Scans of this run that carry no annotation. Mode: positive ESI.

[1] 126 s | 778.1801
184.080,100.0

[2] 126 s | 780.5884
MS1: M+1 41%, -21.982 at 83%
184.080,61.6
778.573,2.7
780.589,100.0

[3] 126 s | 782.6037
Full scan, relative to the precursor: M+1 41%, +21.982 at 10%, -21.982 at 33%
184.080,60.6
780.586,17.9
782.601,100.0

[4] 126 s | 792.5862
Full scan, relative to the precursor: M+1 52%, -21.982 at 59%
184.080,24.9
651.562,13.9
782.601,100.0
792.576,9.7

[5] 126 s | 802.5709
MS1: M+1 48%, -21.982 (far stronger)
86.098,2.4
146.986,1.2
184.076,6.9
185.082,1.2
186.076,0.6
241.187,0.6
263.235,0.6
263.984,0.6
272.266,0.6
283.899,0.6
290.211,0.6
313.779,0.6
462.321,0.6
496.029,0.6
501.267,0.6
504.365,0.6
506.915,0.6
522.333,0.6
524.770,0.6
526.346,1.2
528.783,0.6
529.251,0.6
530.568,1.2
557.086,0.6
565.119,0.6
568.448,0.6
619.502,3.8
651.562,11.4
661.559,1.8
704.542,1.2
733.437,1.2
743.500,11.6
759.472,1.8
784.639,1.2
792.591,11.4
802.569,100.0

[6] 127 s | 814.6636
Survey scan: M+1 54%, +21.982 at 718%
184.078,70.8
185.088,2.5
619.502,3.8
655.525,2.5
661.555,3.8
672.539,2.5
673.549,6.3
743.496,9.0
755.473,3.8
771.475,2.5
778.549,2.5
796.596,3.8
802.569,37.0
812.141,3.8
814.670,100.0

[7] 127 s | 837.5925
184.080,100.0
185.082,20.7
186.085,4.6
262.062,4.6
263.053,2.3
342.083,2.3
752.552,3.4
778.526,2.3
780.566,2.3
796.581,2.3
814.666,14.9
835.106,2.3

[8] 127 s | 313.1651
43.054,8.4
57.072,16.8
62.060,8.4
64.053,4.2
68.034,4.2
73.068,4.2
77.041,4.2
85.103,8.4
91.059,8.4
103.054,8.4
120.085,100.0
133.077,4.2
136.067,35.8
136.992,4.2
147.121,4.2
149.028,8.4
154.036,4.2
161.012,4.2
163.101,4.2
168.943,4.2
170.222,4.2
171.202,4.2
196.231,3.6
196.897,3.6
199.003,3.6
201.134,3.6
203.110,3.6
205.055,3.6
212.248,4.2
216.168,3.6
228.081,3.6
230.259,12.6
267.078,4.2
279.074,4.2
295.111,4.2
296.121,4.2

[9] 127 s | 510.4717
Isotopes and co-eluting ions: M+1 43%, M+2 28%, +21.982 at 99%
49.963,11.9
60.048,11.9
85.030,35.8
120.045,11.9
141.075,11.9
154.106,11.9
176.894,11.9
252.273,11.9
270.289,11.9
273.041,11.9
282.291,11.9
283.014,23.9
307.968,11.9
316.834,11.9
317.933,11.9
331.222,11.9
334.378,11.9
338.252,11.9
339.310,23.9
373.116,10.2
375.321,10.2
376.976,11.9
377.380,10.2
382.961,10.2
383.291,10.2
384.470,10.2
385.369,10.2
393.366,10.2
394.334,10.2
394.463,10.2
411.365,11.9
451.417,11.9
475.256,11.9
496.734,11.9
497.850,11.9
510.469,100.0

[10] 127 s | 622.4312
93.077,10.5
100.055,10.5
130.969,10.5
159.012,10.5
171.149,10.5
173.131,10.5
184.082,100.0
199.910,10.5
229.795,10.5
230.251,10.5
230.825,10.5
284.911,10.5
306.924,10.5
311.233,10.5
339.299,10.5
343.011,10.5
345.266,10.5
363.351,10.5
364.206,10.5
402.788,10.5
406.202,10.5
411.154,10.5
413.140,10.5
423.970,9.0
424.248,9.0
426.991,9.0
428.875,9.0
429.903,9.0
448.067,10.5
449.946,10.5
509.713,10.5
510.472,31.5
545.094,10.5
561.397,10.5
577.572,10.5
587.844,10.5

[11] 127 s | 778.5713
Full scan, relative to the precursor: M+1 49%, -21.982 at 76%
86.096,1.6
184.080,59.6
627.566,2.7
637.544,1.4
768.582,3.6
778.577,100.0

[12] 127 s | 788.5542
86.099,2.8
184.080,100.0
185.082,16.7
186.085,5.3
647.537,7.4
778.581,34.3

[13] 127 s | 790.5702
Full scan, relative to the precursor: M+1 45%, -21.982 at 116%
184.082,7.2
185.082,3.5
649.548,100.0
788.648,28.0
790.571,12.3

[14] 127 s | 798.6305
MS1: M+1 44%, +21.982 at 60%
162.965,2.9
184.076,41.8
311.260,2.9
339.305,2.9
615.517,2.9
621.504,2.9
649.545,100.0
657.528,4.3
739.482,10.4
779.895,2.9
780.582,2.9
790.587,12.5
798.629,67.3

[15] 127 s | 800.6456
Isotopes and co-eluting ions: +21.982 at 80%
71.072,2.2
86.103,4.4
120.843,2.2
165.112,2.2
184.080,100.0
185.088,4.4
212.051,2.2
241.286,2.2
268.840,2.2
279.866,2.2
311.868,2.2
340.305,4.4
348.342,2.2
365.275,2.2
401.818,2.2
428.060,2.2
437.125,2.2
443.284,2.2
448.287,2.2
482.279,2.2
496.293,2.2
504.371,2.2
570.588,2.2
577.491,2.2
617.496,4.4
623.292,2.2
632.321,2.2
641.536,2.2
643.787,2.2
657.524,2.2
658.364,2.2
659.533,2.2
739.509,6.6
741.463,15.6
798.629,21.6
800.652,92.3

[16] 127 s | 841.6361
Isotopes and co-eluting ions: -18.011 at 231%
92.104,10.1
137.048,10.1
162.945,10.1
176.140,10.1
184.078,100.0
185.055,10.1
195.985,10.1
222.994,10.1
257.203,10.1
369.790,10.1
451.736,20.3
463.458,10.1
504.258,10.1
592.156,8.7
596.627,8.7
597.424,8.7
599.167,8.7
617.496,10.1
635.073,10.1
648.127,10.1
659.479,10.1
675.743,10.1
700.579,30.4
711.528,10.1
741.482,20.3
745.153,10.1
750.772,10.1
754.570,10.1
756.551,10.1
782.483,10.1
783.553,10.1
784.572,10.1
800.644,81.4
801.483,10.1
805.555,10.1
823.568,20.3

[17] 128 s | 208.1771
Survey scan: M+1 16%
59.050,19.6
65.041,9.8
84.081,4.9
86.064,4.9
88.075,4.9
91.059,4.9
93.050,4.9
94.070,4.9
108.865,4.9
123.072,9.8
146.059,4.2
148.091,4.9
149.985,4.2
150.129,4.2
150.949,4.2
151.111,4.2
151.865,4.9
152.090,4.9
152.998,4.2
157.042,4.2
159.176,4.2
159.927,4.2
161.172,4.2
162.044,4.2
163.164,4.2
163.971,4.2
165.136,4.2
166.214,4.2
168.910,4.2
176.056,4.9
178.128,4.9
179.082,4.2
190.114,4.9
192.148,9.8
193.155,72.8
208.177,100.0

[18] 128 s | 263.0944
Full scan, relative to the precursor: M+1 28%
43.019,6.6
51.025,5.6
57.051,5.6
57.991,6.6
58.995,19.7
67.046,6.6
77.975,6.6
86.007,100.0
100.025,13.1
103.060,6.6
112.030,6.6
117.049,6.6
118.069,19.7
130.073,26.3
132.086,78.6
144.080,13.1
146.035,6.6
148.026,6.6
156.048,6.6
157.084,6.6
158.086,13.1
159.098,6.6
169.995,6.6
173.030,13.1
174.040,68.4
176.069,6.6
187.871,5.6
188.771,5.6
190.110,5.6
192.051,6.6
193.155,13.1
194.177,5.6
208.183,19.7
228.151,6.6
249.013,6.6
257.273,6.6

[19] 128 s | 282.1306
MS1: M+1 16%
65.883,3.7
133.056,3.7
136.069,5.5
137.068,3.7
150.083,100.0
174.040,3.7
237.123,3.7

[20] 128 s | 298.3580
61.015,5.7
72.086,3.8
74.098,9.5
75.031,3.8
85.103,3.8
136.066,100.0
150.078,3.8
298.357,27.9

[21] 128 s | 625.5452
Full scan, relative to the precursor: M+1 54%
45.027,3.9
57.071,7.8
67.032,3.9
69.069,3.9
76.872,3.9
109.101,7.8
111.123,3.9
119.089,3.9
121.108,3.9
123.127,3.9
127.977,3.9
131.092,3.9
133.107,7.8
136.064,15.6
149.139,3.9
157.798,7.8
159.116,3.9
161.149,3.9
195.095,3.9
196.952,3.9
203.188,3.9
245.130,3.9
255.271,7.8
265.262,7.8
266.968,3.9
270.795,3.9
272.092,3.9
288.132,3.9
297.966,3.9
298.357,11.7
321.287,3.9
333.276,3.9
339.302,23.7
341.314,7.8
563.430,7.8
625.543,100.0

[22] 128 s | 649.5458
43.929,15.0
61.045,15.0
69.068,15.0
89.048,15.0
106.925,15.0
119.072,15.0
133.077,15.0
157.021,15.0
163.121,15.0
164.995,30.1
178.877,15.0
180.137,15.0
184.080,100.0
185.076,30.1
198.068,15.0
233.188,15.0
237.273,15.0
238.261,30.1
247.141,15.0
265.811,30.1
293.837,15.0
317.680,15.0
328.990,15.0
339.307,45.2
382.062,15.0
414.936,15.0
416.400,15.0
417.789,15.0
420.056,15.0
431.463,15.0
436.798,15.0
437.927,15.0
441.280,15.0
446.340,15.0
620.149,30.1
625.543,96.1

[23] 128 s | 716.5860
86.096,3.0
157.833,3.0
184.080,100.0
265.255,3.0
575.534,74.6
650.483,6.0
716.583,59.8

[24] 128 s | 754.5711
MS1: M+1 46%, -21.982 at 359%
184.082,65.3
695.492,2.0
754.573,100.0

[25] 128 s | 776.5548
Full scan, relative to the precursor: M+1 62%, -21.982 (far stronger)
184.080,48.9
185.086,2.3
635.520,6.0
695.481,3.0
717.493,2.5
754.566,100.0
758.594,2.4

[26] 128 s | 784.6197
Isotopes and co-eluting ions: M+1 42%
184.082,51.7
784.620,100.0

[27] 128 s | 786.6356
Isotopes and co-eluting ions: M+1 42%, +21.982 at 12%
184.082,57.8
784.620,8.6
786.632,100.0

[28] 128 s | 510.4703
81.045,11.9
85.032,35.6
86.085,11.9
233.905,11.9
266.176,11.9
326.355,10.2
327.943,10.2
330.271,10.2
336.112,10.2
337.319,10.2
338.290,10.2
339.157,10.2
339.278,11.9
340.403,10.2
341.402,10.2
342.236,10.2
345.029,10.2
345.295,10.2
364.442,10.2
371.866,10.2
375.253,10.2
375.719,11.9
377.693,11.9
383.085,10.2
384.197,10.2
390.323,10.2
390.456,10.2
391.259,10.2
392.439,10.2
392.892,10.2
393.731,10.2
394.993,11.9
402.147,11.9
460.298,11.9
466.843,23.7
510.478,100.0

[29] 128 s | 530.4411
60.084,10.3
67.058,10.3
85.027,20.6
93.072,10.3
129.952,10.3
135.115,20.6
255.996,10.3
327.262,10.3
328.672,8.8
329.658,8.8
329.865,8.8
330.757,8.8
333.299,8.8
335.301,8.8
339.294,8.8
349.250,10.3
362.888,8.8
364.016,8.8
369.847,8.8
374.717,10.3
377.415,8.8
378.456,8.8
378.803,8.8
379.862,8.8
385.024,8.8
386.724,8.8
387.346,8.8
390.337,8.8
390.845,8.8
392.244,8.8
393.093,10.3
451.381,10.3
487.788,10.3
493.438,10.3
510.468,10.3
530.442,100.0

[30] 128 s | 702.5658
184.080,100.0
476.350,3.2
530.451,3.2
561.523,6.4

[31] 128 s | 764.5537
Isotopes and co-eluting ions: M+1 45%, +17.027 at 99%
184.078,4.2
339.299,3.2
623.531,100.0
752.559,10.1
764.558,8.8

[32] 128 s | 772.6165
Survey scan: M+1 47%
184.080,76.2
770.586,3.0
772.619,100.0

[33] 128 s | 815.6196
184.080,44.4
185.080,2.2
772.616,100.0
797.592,2.2
815.625,40.8

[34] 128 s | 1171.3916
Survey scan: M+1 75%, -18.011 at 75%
197.006,12.7
227.006,12.7
244.171,25.5
248.111,25.5
255.082,25.5
260.835,12.7
267.714,12.7
270.710,12.7
297.818,12.7
299.973,12.7
300.806,12.7
327.020,25.5
496.020,12.7
505.224,12.7
513.419,12.7
535.597,12.7
536.453,12.7
543.573,12.7
552.842,12.7
727.560,12.7
753.554,12.7
754.538,12.7
756.478,12.7
756.586,25.5
760.607,12.7
767.725,12.7
770.582,12.7
775.411,12.7
815.609,100.0
971.774,25.5
973.343,12.7
986.921,12.7
989.682,12.7
993.430,12.7
995.473,12.7
1171.384,63.6

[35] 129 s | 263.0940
53.901,4.8
56.030,4.8
57.987,4.8
58.995,4.8
59.979,4.8
60.966,4.8
65.949,5.6
77.933,5.6
86.008,53.8
86.984,5.6
100.025,22.6
104.144,5.6
117.062,11.3
118.071,11.3
130.068,22.6
132.085,63.2
132.980,5.6
143.077,5.6
144.080,5.6
153.933,5.6
158.093,28.2
167.074,5.6
173.046,5.6
174.046,100.0
176.060,16.9
177.160,4.8
178.085,4.8
179.093,4.8
179.916,4.8
182.070,4.8
185.231,4.8
185.829,5.6
195.054,5.6
200.075,11.3
228.049,5.6
247.742,5.6

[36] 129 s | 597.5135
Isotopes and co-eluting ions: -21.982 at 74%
41.042,10.8
57.034,21.7
69.072,21.7
81.072,10.8
86.009,21.7
89.957,10.8
91.056,21.7
93.076,10.8
97.105,10.8
107.092,10.8
117.058,10.8
119.086,21.7
121.105,10.8
123.085,10.8
132.010,10.8
133.105,10.8
145.106,10.8
147.080,10.8
149.943,10.8
157.109,10.8
174.040,10.8
184.082,32.5
191.150,10.8
197.201,21.7
201.174,32.5
215.185,10.8
219.212,10.8
237.236,10.8
263.187,10.8
267.043,10.8
269.202,10.8
287.173,21.7
311.270,60.5
340.053,10.8
354.141,10.8
597.513,100.0

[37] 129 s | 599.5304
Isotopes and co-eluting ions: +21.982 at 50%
71.087,14.2
83.086,14.2
85.100,28.4
95.088,14.2
107.087,14.2
122.965,14.2
125.136,14.2
126.955,14.2
131.086,14.2
133.105,28.4
157.109,28.4
177.173,14.2
184.085,14.2
203.190,28.4
234.122,14.2
236.941,14.2
239.251,14.2
269.243,14.2
311.277,14.2
313.281,56.7
339.315,14.2
359.810,14.2
363.429,14.2
383.203,14.2
435.000,12.2
435.674,12.2
437.301,12.2
437.768,14.2
438.754,12.2
438.930,12.2
440.177,12.2
442.086,12.2
442.846,12.2
451.252,14.2
597.526,42.6
599.528,100.0

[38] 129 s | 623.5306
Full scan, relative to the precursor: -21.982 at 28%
57.069,7.5
67.054,7.5
79.055,7.5
83.109,7.5
85.102,7.5
91.060,7.5
93.072,15.1
95.088,7.5
107.083,7.5
109.099,7.5
117.077,7.5
121.069,7.5
123.120,15.1
140.966,15.1
145.104,7.5
184.082,22.6
222.881,7.5
237.192,7.5
252.925,7.5
254.940,7.5
265.262,7.5
267.227,7.5
284.697,7.5
313.291,15.1
339.304,49.9
362.781,7.5
384.296,7.5
394.181,7.5
394.878,7.5
425.952,7.5
434.285,7.5
446.141,7.5
465.041,7.5
468.274,7.5
599.548,15.1
623.527,100.0

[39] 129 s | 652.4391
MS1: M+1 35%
45.035,17.0
72.105,17.0
76.883,17.0
83.086,17.0
87.046,34.0
89.066,34.0
131.091,17.0
133.090,68.0
175.095,17.0
177.118,85.0
184.072,68.0
185.082,17.0
186.089,17.0
199.116,17.0
221.151,34.0
241.781,17.0
250.868,17.0
268.764,17.0
298.799,17.0
303.161,17.0
309.210,34.0
339.304,17.0
393.324,17.0
407.080,17.0
412.212,17.0
470.424,17.0
485.311,34.0
503.318,17.0
512.041,17.0
537.430,17.0
547.321,17.0
617.377,17.0
617.953,17.0
623.401,17.0
623.534,99.2
635.403,100.0

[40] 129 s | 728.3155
184.080,100.0
587.520,2.4
669.462,2.4

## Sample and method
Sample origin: Homo sapiens
Mass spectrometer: ABI Sciex 6600 TripleTOF
Sample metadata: strain: MCF-7; genotype: wild type; material: breast cancer cells; chromatography: Reversed phase; ACQUITY UPLC BEH Amide (100 x 2.1mm,1.7um)
Project: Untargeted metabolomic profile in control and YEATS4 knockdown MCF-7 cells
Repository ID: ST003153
